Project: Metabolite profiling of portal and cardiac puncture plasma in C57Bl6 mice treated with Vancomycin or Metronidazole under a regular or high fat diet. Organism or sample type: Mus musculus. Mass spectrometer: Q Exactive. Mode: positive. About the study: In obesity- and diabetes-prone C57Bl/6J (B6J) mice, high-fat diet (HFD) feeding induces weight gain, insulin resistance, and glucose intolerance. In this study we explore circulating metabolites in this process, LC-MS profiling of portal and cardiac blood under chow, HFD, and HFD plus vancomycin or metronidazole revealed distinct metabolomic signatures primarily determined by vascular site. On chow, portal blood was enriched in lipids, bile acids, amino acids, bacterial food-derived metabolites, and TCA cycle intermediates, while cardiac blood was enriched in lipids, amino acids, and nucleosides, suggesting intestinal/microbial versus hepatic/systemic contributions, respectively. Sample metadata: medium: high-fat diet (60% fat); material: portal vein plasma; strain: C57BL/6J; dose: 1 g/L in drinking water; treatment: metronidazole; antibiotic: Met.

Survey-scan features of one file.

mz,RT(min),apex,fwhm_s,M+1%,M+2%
629.346,7.93,8.2e5,4,34,-
645.320,7.93,2.9e5,3,33,12
697.332,7.93,2.1e5,2,34,-
662.093,7.93,1.9e5,3,-,-
504.303,7.93,4.5e5,3,30,-
627.330,7.93,2.4e5,3,34,-
421.257,7.93,1.7e5,5,49,-
329.007,7.94,7.1e5,3,-,-
492.306,7.94,2.7e5,4,-,-
551.066,7.94,1.8e5,3,-,-
372.049,7.94,9.8e5,3,10,7
562.323,7.94,2.9e5,6,-,-
344.981,7.94,2.5e5,3,-,-
646.120,7.94,2.3e5,3,-,-
276.994,7.94,2.3e5,3,-,-
535.092,7.94,2.2e5,3,-,-
483.079,7.94,2.0e5,3,-,-
388.023,7.94,1.9e5,3,-,-
484.364,7.94,1.8e5,3,-,-
356.075,7.95,2.2e6,3,9,-
261.021,7.95,6.9e5,3,8,7
467.105,7.95,4.5e5,3,13,-
522.353,7.95,3.4e5,6,-,-
141.000,7.95,2.9e5,22,-,-
167.964,7.95,2.5e5,3,-,-
689.161,7.95,2.2e5,3,24,-
594.107,7.95,1.6e5,3,-,-
348.068,7.95,1.3e6,5,11,-
578.133,7.95,3.5e5,3,18,-
91.051,7.95,2.0e5,4,-,-
424.063,7.95,1.7e5,3,-,-
504.340,7.96,1.5e6,3,25,4
245.047,7.96,1.2e6,3,-,-
520.314,7.96,8.4e5,3,28,9
313.034,7.96,8.0e5,4,9,-
615.367,7.96,4.2e5,3,33,10
546.350,7.96,3.9e5,5,34,5
131.081,7.96,2.6e5,3,-,-
370.050,7.96,2.2e5,5,26,-
104.106,7.96,8.2e5,4,-,-
